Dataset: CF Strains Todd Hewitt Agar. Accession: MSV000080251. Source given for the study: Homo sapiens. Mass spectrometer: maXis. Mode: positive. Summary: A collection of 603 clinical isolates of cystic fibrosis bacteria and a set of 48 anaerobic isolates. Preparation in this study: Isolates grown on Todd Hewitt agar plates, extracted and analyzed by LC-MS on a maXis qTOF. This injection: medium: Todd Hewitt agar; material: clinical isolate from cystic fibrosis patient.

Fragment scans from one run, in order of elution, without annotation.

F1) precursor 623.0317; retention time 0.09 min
(291.931,53)
(349.976,53)
(351.958,60)
(355.989,57)
(360.973,56)
(393.971,73)
(413.976,38)
(415.978,57)
(475.999,83)
(478.000,37)
(499.654,53)
(540.009,100)
(558.017,76)
(601.985,57)
(623.031,92)

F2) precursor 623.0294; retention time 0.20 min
(269.942,25)
(400.709,35)
(415.971,22)
(455.993,23)
(456.059,35)
(477.986,28)
(529.115,32)
(540.009,93)
(541.004,42)
(623.034,100)

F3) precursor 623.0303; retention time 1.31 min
(97.033,31)
(125.996,33)
(155.083,36)
(174.017,35)
(229.150,37)
(269.951,40)
(283.123,32)
(331.961,55)
(342.033,35)
(351.432,43)
(391.974,30)
(393.964,34)
(396.925,32)
(438.850,34)
(451.145,34)
(455.990,35)
(471.097,38)
(477.979,55)
(537.861,37)
(540.008,100)
(559.039,32)
(623.034,73)

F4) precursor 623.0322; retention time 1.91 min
(102.055,44)
(217.069,45)
(218.081,47)
(250.020,45)
(289.954,38)
(317.104,41)
(353.957,57)
(373.963,36)
(400.099,41)
(413.968,38)
(415.968,38)
(433.995,39)
(448.535,39)
(450.364,37)
(462.023,40)
(477.984,75)
(478.916,43)
(511.107,36)
(534.459,38)
(539.999,92)
(548.903,37)
(623.033,100)

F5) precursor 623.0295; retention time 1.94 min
(84.078,75)
(168.982,62)
(206.100,74)
(225.026,79)
(251.100,76)
(305.189,72)
(316.927,89)
(373.141,75)
(396.866,73)
(448.885,64)
(455.977,78)
(462.131,73)
(468.920,64)
(471.235,66)
(475.998,79)
(477.999,72)
(485.080,65)
(524.201,64)
(529.156,76)
(532.453,67)
(540.013,100)
(558.014,78)

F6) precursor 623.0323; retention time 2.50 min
(185.064,53)
(188.071,50)
(205.096,40)
(207.096,53)
(246.137,42)
(249.065,75)
(253.132,41)
(334.927,39)
(382.168,39)
(382.433,48)
(386.909,38)
(421.154,45)
(448.185,50)
(455.989,69)
(477.987,66)
(496.024,47)
(501.601,44)
(517.526,47)
(548.433,40)
(574.975,40)
(575.581,52)
(623.041,100)

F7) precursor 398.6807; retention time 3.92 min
(110.074,17)
(116.073,18)
(118.093,18)
(130.065,18)
(131.001,16)
(155.077,21)
(180.086,16)
(183.147,20)
(199.113,18)
(229.155,27)
(230.117,24)
(245.125,21)
(285.128,22)
(285.167,18)
(326.144,100)
(326.202,16)
(335.138,20)
(342.147,16)
(349.144,27)
(351.182,17)
(389.141,16)
(389.667,28)

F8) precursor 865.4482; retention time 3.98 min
(229.151,25)
(244.129,20)
(268.166,22)
(278.147,28)
(296.160,27)
(391.233,25)
(419.226,25)
(456.259,18)
(526.266,17)
(530.291,18)
(544.280,97)
(545.288,22)
(546.280,19)
(599.315,100)
(600.322,28)
(617.328,61)
(618.335,16)
(672.361,17)
(698.385,70)
(699.389,35)
(716.396,23)
(847.451,21)

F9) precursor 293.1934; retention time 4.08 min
(157.053,9)
(171.068,11)
(184.115,15)
(189.079,7)
(193.122,16)
(194.085,27)
(195.090,11)
(202.126,8)
(210.081,6)
(211.126,7)
(212.096,50)
(213.099,16)
(226.079,6)
(230.106,100)
(231.107,17)
(234.100,13)
(239.101,18)
(240.106,10)
(248.114,52)
(257.115,11)
(275.128,13)
(283.172,9)

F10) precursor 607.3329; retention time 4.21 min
(136.075,12)
(185.165,12)
(211.140,7)
(213.086,7)
(213.158,24)
(217.132,8)
(229.153,10)
(230.112,100)
(231.116,18)
(244.128,7)
(245.125,10)
(315.206,9)
(337.223,7)
(365.213,12)
(366.224,15)
(376.222,7)
(399.204,6)
(408.190,8)
(462.673,6)
(513.296,7)
(592.338,8)
(594.322,7)

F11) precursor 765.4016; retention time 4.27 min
(209.049,9)
(213.154,8)
(215.135,9)
(229.148,8)
(230.113,48)
(235.139,10)
(244.128,100)
(245.127,16)
(337.229,10)
(357.208,9)
(360.191,14)
(376.188,11)
(419.280,9)
(480.258,9)
(507.253,14)
(512.277,10)
(529.299,13)
(594.316,17)
(609.330,17)
(656.321,26)
(692.358,14)
(693.362,10)

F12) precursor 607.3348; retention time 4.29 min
(133.057,4)
(136.076,5)
(183.151,4)
(185.161,6)
(213.085,10)
(213.159,8)
(214.160,4)
(217.133,3)
(230.113,100)
(231.115,6)
(245.129,7)
(337.222,8)
(353.100,4)
(365.219,10)
(376.225,5)
(377.229,4)
(464.214,4)
(473.272,4)
(513.280,6)
(581.345,4)
(594.319,10)
(595.330,4)

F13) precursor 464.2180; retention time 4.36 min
(143.102,16)
(157.090,15)
(195.053,15)
(197.131,16)
(210.149,15)
(247.115,15)
(282.091,16)
(283.121,20)
(319.971,16)
(333.153,27)
(342.041,15)
(346.663,18)
(389.813,14)
(397.694,16)
(407.137,16)
(407.674,100)
(408.182,37)
(410.171,15)
(414.694,15)
(432.701,15)
(441.720,18)
(464.214,37)

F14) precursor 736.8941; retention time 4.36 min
(116.073,13)
(170.015,12)
(185.102,12)
(229.153,12)
(230.113,37)
(231.113,14)
(242.156,14)
(245.114,100)
(246.116,14)
(342.185,14)
(343.182,11)
(360.184,12)
(408.165,12)
(467.316,14)
(508.265,15)
(525.309,13)
(553.170,11)
(583.344,12)
(622.339,20)
(624.365,31)
(649.370,12)
(687.706,12)

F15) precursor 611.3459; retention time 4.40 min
(59.963,18)
(86.097,18)
(130.905,19)
(175.068,16)
(197.131,17)
(212.104,23)
(245.112,100)
(246.116,25)
(266.156,16)
(287.153,17)
(296.200,28)
(329.922,17)
(339.205,24)
(344.175,20)
(354.719,17)
(366.207,18)
(376.659,19)
(403.147,16)
(455.267,19)
(502.974,16)
(509.190,16)
(583.319,20)

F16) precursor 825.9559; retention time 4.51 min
(206.139,16)
(228.132,31)
(229.143,20)
(230.112,23)
(244.124,14)
(344.181,81)
(344.234,24)
(345.183,20)
(360.187,56)
(361.196,42)
(363.201,13)
(382.853,14)
(472.240,19)
(473.269,16)
(533.794,14)
(557.272,13)
(626.352,38)
(627.362,14)
(707.402,18)
(707.911,21)
(725.417,100)
(726.426,59)

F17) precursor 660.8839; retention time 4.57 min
(211.145,25)
(227.102,32)
(229.112,13)
(245.112,52)
(253.158,13)
(276.077,13)
(292.166,15)
(342.184,21)
(344.184,100)
(345.183,26)
(360.199,13)
(395.263,27)
(430.233,14)
(441.244,15)
(455.266,22)
(477.931,15)
(500.281,15)
(542.320,14)
(565.616,14)
(583.315,21)
(584.323,18)
(585.349,15)

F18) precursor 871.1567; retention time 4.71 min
(116.919,12)
(118.086,12)
(227.101,28)
(244.131,17)
(279.183,12)
(342.728,12)
(344.179,100)
(345.184,36)
(405.201,14)
(453.250,16)
(472.296,16)
(473.239,14)
(530.830,12)
(583.326,22)
(584.326,19)
(635.336,13)
(653.358,39)
(654.360,16)
(661.870,13)
(682.394,14)
(793.455,12)
(834.463,13)

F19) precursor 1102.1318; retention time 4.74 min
(156.888,14)
(227.103,14)
(242.159,19)
(308.197,14)
(344.179,100)
(345.184,16)
(346.184,14)
(360.195,16)
(455.206,14)
(472.231,21)
(507.214,18)
(585.321,13)
(692.254,14)
(804.204,14)
(865.471,19)
(926.502,87)
(926.602,15)
(927.489,20)
(973.895,20)
(1014.295,20)
(1026.549,16)
(1094.119,14)

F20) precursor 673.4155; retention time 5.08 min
(116.069,16)
(121.108,16)
(151.013,13)
(197.136,13)
(227.104,23)
(230.113,46)
(230.163,14)
(233.189,100)
(234.193,42)
(244.132,40)
(245.111,24)
(326.167,32)
(327.170,14)
(343.244,13)
(412.227,15)
(416.029,15)
(437.198,14)
(440.248,23)
(441.234,40)
(442.236,23)
(443.071,14)
(513.587,13)

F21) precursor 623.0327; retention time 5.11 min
(116.071,42)
(133.093,59)
(137.058,56)
(151.008,48)
(211.139,46)
(232.124,44)
(233.188,49)
(275.027,45)
(317.136,43)
(326.195,44)
(336.906,57)
(339.879,45)
(360.176,43)
(371.112,45)
(381.167,50)
(392.198,56)
(397.226,57)
(470.075,48)
(537.378,54)
(600.786,48)
(621.272,46)
(623.035,100)

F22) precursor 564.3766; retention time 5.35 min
(107.047,31)
(109.105,41)
(132.040,31)
(135.003,47)
(140.069,32)
(166.090,31)
(177.060,36)
(211.144,33)
(233.190,81)
(250.033,45)
(302.978,39)
(325.220,37)
(325.998,34)
(326.164,39)
(341.156,33)
(395.212,31)
(431.238,40)
(491.114,40)
(505.184,38)
(547.959,36)
(562.414,34)
(564.377,100)

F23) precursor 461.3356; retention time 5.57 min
(91.058,8)
(95.096,10)
(109.082,9)
(131.005,8)
(133.064,12)
(149.011,8)
(179.014,8)
(181.057,8)
(209.127,7)
(217.158,7)
(229.155,48)
(230.156,9)
(233.190,100)
(234.191,12)
(234.828,10)
(239.161,8)
(282.993,9)
(284.155,7)
(297.189,8)
(297.278,9)
(341.236,8)
(343.108,8)

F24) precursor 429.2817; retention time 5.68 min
(93.030,5)
(103.059,6)
(123.043,5)
(133.068,6)
(136.061,6)
(151.935,7)
(187.030,6)
(188.098,5)
(188.144,5)
(191.018,6)
(209.159,7)
(233.189,6)
(245.085,6)
(279.114,6)
(280.148,5)
(331.108,7)
(334.251,6)
(341.075,7)
(349.430,6)
(371.189,6)
(387.230,16)
(429.280,100)

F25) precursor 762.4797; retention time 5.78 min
(120.085,12)
(146.123,10)
(155.084,15)
(202.981,9)
(217.140,9)
(229.155,100)
(230.157,18)
(231.157,9)
(233.189,32)
(234.193,14)
(241.093,10)
(302.147,12)
(303.150,9)
(305.175,10)
(333.172,11)
(376.220,15)
(376.270,10)
(388.205,9)
(530.299,75)
(530.361,12)
(531.301,45)
(638.112,13)

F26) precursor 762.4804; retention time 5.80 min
(116.919,8)
(127.088,8)
(132.097,7)
(155.083,17)
(183.796,7)
(229.153,100)
(230.197,9)
(233.190,49)
(234.190,11)
(260.007,9)
(302.146,32)
(303.156,10)
(333.169,12)
(377.229,9)
(399.202,8)
(435.110,7)
(451.188,7)
(453.185,18)
(508.137,7)
(512.297,11)
(530.295,35)
(531.302,26)

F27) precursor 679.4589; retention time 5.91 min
(116.078,11)
(150.974,12)
(161.008,12)
(181.046,11)
(183.150,12)
(207.031,14)
(259.123,11)
(259.158,11)
(296.148,11)
(344.653,11)
(361.120,11)
(367.152,11)
(419.109,11)
(421.252,13)
(433.182,13)
(437.191,18)
(438.209,12)
(540.812,12)
(585.045,11)
(622.392,11)
(670.775,13)
(679.462,100)

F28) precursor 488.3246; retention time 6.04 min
(99.011,24)
(109.094,18)
(156.987,21)
(172.068,20)
(202.106,19)
(229.156,23)
(257.104,17)
(289.281,21)
(314.927,18)
(314.969,19)
(319.803,26)
(342.886,19)
(346.888,22)
(357.010,18)
(395.049,21)
(413.187,20)
(426.289,18)
(445.282,60)
(446.279,21)
(460.166,20)
(483.871,18)
(488.328,100)

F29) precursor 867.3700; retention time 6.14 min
(437.195,4)
(453.167,100)
(454.170,27)
(455.169,10)

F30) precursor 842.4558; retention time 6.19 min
(102.071,17)
(119.084,41)
(120.092,18)
(135.005,10)
(164.070,15)
(199.071,12)
(340.238,15)
(372.864,11)
(382.173,11)
(415.216,28)
(428.249,78)
(429.251,12)
(437.192,100)
(437.247,14)
(438.191,38)
(460.773,12)
(467.200,11)
(477.270,11)
(533.582,11)
(581.247,11)
(697.840,13)
(755.053,10)
